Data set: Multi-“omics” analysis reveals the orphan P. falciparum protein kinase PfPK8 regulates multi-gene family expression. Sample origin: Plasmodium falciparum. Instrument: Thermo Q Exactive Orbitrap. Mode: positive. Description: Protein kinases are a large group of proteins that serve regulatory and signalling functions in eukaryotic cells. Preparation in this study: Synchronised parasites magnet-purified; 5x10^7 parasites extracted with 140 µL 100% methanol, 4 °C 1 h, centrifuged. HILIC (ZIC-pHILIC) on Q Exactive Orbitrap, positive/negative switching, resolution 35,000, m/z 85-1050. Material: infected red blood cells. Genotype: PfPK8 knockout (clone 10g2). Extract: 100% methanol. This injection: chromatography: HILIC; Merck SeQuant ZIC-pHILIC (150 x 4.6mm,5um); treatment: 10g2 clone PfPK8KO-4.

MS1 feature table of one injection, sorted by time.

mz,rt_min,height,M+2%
655.973,4.48,1.0e6,-
710.336,4.48,1.0e6,-
678.506,4.48,1.0e6,-
668.698,4.48,3.9e5,-
737.577,4.49,1.3e6,-
744.471,4.49,1.3e6,-
731.604,4.49,1.1e6,-
736.214,4.49,1.0e6,-
656.597,4.49,9.0e5,-
802.628,4.49,8.9e5,-
664.239,4.49,7.9e5,-
739.241,4.49,7.4e5,-
660.145,4.51,6.7e5,-
707.045,4.52,1.2e6,-
685.988,4.52,1.0e6,-
654.514,4.52,9.6e5,-
749.137,4.54,9.4e5,-
1205.326,4.54,7.1e5,-
910.243,4.54,6.6e5,-
623.099,4.55,1.2e6,-
614.288,4.55,1.2e6,-
676.526,4.55,1.2e6,-
651.745,4.55,1.1e6,-
763.478,4.55,9.3e5,-
759.144,4.55,8.5e5,-
620.392,4.55,7.4e5,-
734.680,4.57,1.0e6,-
710.002,4.59,1.3e6,-
1129.315,4.59,7.7e5,-
1132.304,4.59,7.4e5,-
667.620,4.60,1.3e6,-
628.214,4.60,1.2e6,-
648.501,4.60,9.3e5,-
684.430,4.60,8.7e5,-
765.608,4.60,6.7e5,-
725.013,4.60,6.5e5,-
190.269,4.60,3.4e5,-
87.176,4.62,1.1e6,-
614.690,4.62,1.0e6,-
714.893,4.62,9.1e5,-
697.440,4.62,6.4e5,-
833.240,4.62,3.7e5,-
778.598,4.62,3.3e5,-
693.533,4.63,1.0e6,-
248.149,4.63,9.0e5,-
627.175,4.63,9.0e5,-
616.392,4.63,8.4e5,-
835.227,4.63,7.7e5,-
668.424,4.63,7.7e5,-
388.252,4.63,7.4e5,-
525.374,4.63,7.3e5,-
672.329,4.63,7.2e5,-
480.309,4.63,7.0e5,-
428.373,4.63,6.7e5,-
636.606,4.66,1.3e6,-
628.398,4.66,1.2e6,-
685.132,4.66,9.8e5,-
1058.283,4.66,9.1e5,-
688.185,4.66,8.6e5,-
86.066,4.66,7.9e5,-
494.360,4.66,2.9e5,-
357.282,4.66,2.4e5,-
521.342,4.66,2.2e5,-
649.511,4.68,1.3e6,-
648.318,4.68,1.2e6,-
87.511,4.68,1.2e6,-
675.926,4.68,1.1e6,-
626.953,4.68,8.5e5,-
614.163,4.68,7.7e5,-
619.193,4.68,7.6e5,-
907.260,4.68,7.5e5,-
1202.336,4.68,5.5e5,-
213.112,4.68,3.1e5,-
244.190,4.68,2.9e5,-
666.199,4.69,1.2e6,-
508.376,4.69,1.1e6,-
171.101,4.69,1.1e6,-
636.804,4.69,1.0e6,-
690.879,4.69,9.2e5,-
651.189,4.69,9.1e5,-
648.139,4.69,8.6e5,-
622.063,4.69,6.4e5,-
518.323,4.69,3.7e5,-
520.339,4.71,1.3e6,-
700.442,4.71,1.2e6,-
641.105,4.71,1.1e6,-
836.219,4.71,5.7e5,-
268.190,4.71,3.5e5,-
497.342,4.72,1.1e6,-
752.560,4.72,6.9e5,-
215.128,4.72,6.5e5,-
279.159,4.72,6.3e5,-
342.308,4.72,3.9e5,-
733.614,4.72,3.8e5,-
478.329,4.72,3.4e5,-
651.300,4.74,1.1e6,-
640.223,4.74,9.7e5,-
90.066,4.74,2.7e5,-
454.295,4.75,9.5e5,-
636.702,4.75,8.6e5,-
